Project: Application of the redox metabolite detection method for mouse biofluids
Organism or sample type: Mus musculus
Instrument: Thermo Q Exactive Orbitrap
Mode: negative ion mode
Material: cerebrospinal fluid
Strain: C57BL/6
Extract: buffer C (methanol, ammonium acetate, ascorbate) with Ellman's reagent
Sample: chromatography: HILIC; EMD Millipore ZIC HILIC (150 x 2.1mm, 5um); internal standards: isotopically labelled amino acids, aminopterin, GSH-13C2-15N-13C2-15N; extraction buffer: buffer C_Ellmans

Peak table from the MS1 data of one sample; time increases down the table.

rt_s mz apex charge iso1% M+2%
670 260.993 2.7e5 1 12 -
670 351.057 2.5e5 1 13 -
670 177.029 2.4e5 - - -
670 359.043 2.3e5 - - -
670 138.986 1.8e5 - - -
670 175.033 1.6e5 - - -
670 350.976 1.3e5 - - -
670 416.947 1.3e5 - - -
670 276.987 1.2e5 - - -
670 321.985 1.2e5 - - -
670 229.986 1.1e5 - - -
670 364.991 1.1e5 - - -
670 375.038 1.0e5 - - -
670 517.997 1.0e5 - - -
670 278.999 7.9e4 - - -
670 365.975 6.5e4 - - -
670 163.062 6.3e4 - - -
671 303.083 7.8e4 - - -
672 91.022 9.7e5 - - -
676 351.057 2.3e5 1 13 -
676 359.043 7.6e4 - - -
679 118.999 4.5e5 - - -
681 149.009 6.0e4 - - -
683 145.014 2.5e5 - - -
683 197.977 1.3e5 - - -
683 570.998 9.9e4 - - -
683 308.981 8.6e4 - - -
684 259.985 9.4e4 - - -
687 228.932 9.3e4 - - -
687 222.915 9.2e4 - - -
687 162.960 6.6e4 - - -
692 306.985 5.3e5 1 14 14
692 197.978 1.3e5 - - -
692 380.048 7.8e4 - - -
692 260.993 6.1e4 - - -
693 426.937 1.8e5 - - -
693 570.998 1.2e5 1 25 -
693 359.043 6.5e4 - - -
694 185.987 8.9e4 - - -
696 216.934 8.1e4 - - -
698 210.972 4.0e5 - - -
698 254.982 2.2e5 - - -
698 150.963 1.4e5 - - -
698 209.976 1.1e5 - - -
698 281.015 1.0e5 - - -
698 366.928 9.7e4 1 21 13
698 244.929 6.0e4 - - -
700 288.950 6.3e5 - - -
700 289.949 7.0e4 - - -
701 91.022 9.1e5 1 3 -
701 110.970 2.6e5 - - -
701 200.965 2.5e5 - - -
701 220.940 2.3e5 - - -
701 287.953 1.8e5 - - -
701 270.939 1.7e5 - - -
701 128.968 1.0e5 - - -
701 89.991 9.0e4 - - -
703 144.946 8.7e4 - - -
705 265.020 4.0e5 1 9 -
705 204.999 2.8e5 - - -
705 166.054 6.9e4 - - -
706 257.981 5.4e5 1 12 11
706 426.937 3.5e5 1 16 12
706 570.998 2.7e5 1 22 -
706 582.980 2.3e5 1 24 16
706 259.984 1.9e5 - - -
706 359.043 1.9e5 - - -
706 260.993 1.7e5 - - -
706 273.006 1.2e5 - - -
706 375.038 1.2e5 - - -
706 276.987 9.6e4 - - -
706 332.062 9.1e4 - - -
706 351.057 9.0e4 - - -
706 321.985 8.1e4 - - -
706 362.993 7.7e4 - - -
706 364.991 7.3e4 - - -
706 350.976 7.1e4 - - -
706 275.013 7.1e4 - - -
706 278.998 6.7e4 - - -
707 96.960 7.2e5 - - -
707 138.971 7.1e5 - - -
707 185.969 9.5e4 - - -
707 116.983 7.1e4 - - -
709 313.004 1.6e5 - - -
709 617.155 1.3e5 1 17 13
710 308.073 7.2e4 - - -
711 138.971 9.5e5 - - -
711 142.015 4.2e5 1 7 -
711 115.076 3.5e5 - - -
711 124.017 2.0e5 - - -
711 158.935 1.4e5 - - -
711 125.024 9.3e4 - - -
711 224.906 8.2e4 - - -
711 131.035 6.6e4 - - -
711 98.956 6.6e4 - - -
711 152.918 6.2e4 - - -
711 194.928 6.0e4 - - -
713 503.981 1.6e5 1 24 9
714 186.004 9.6e5 1 6 -
714 257.981 4.9e5 - - -
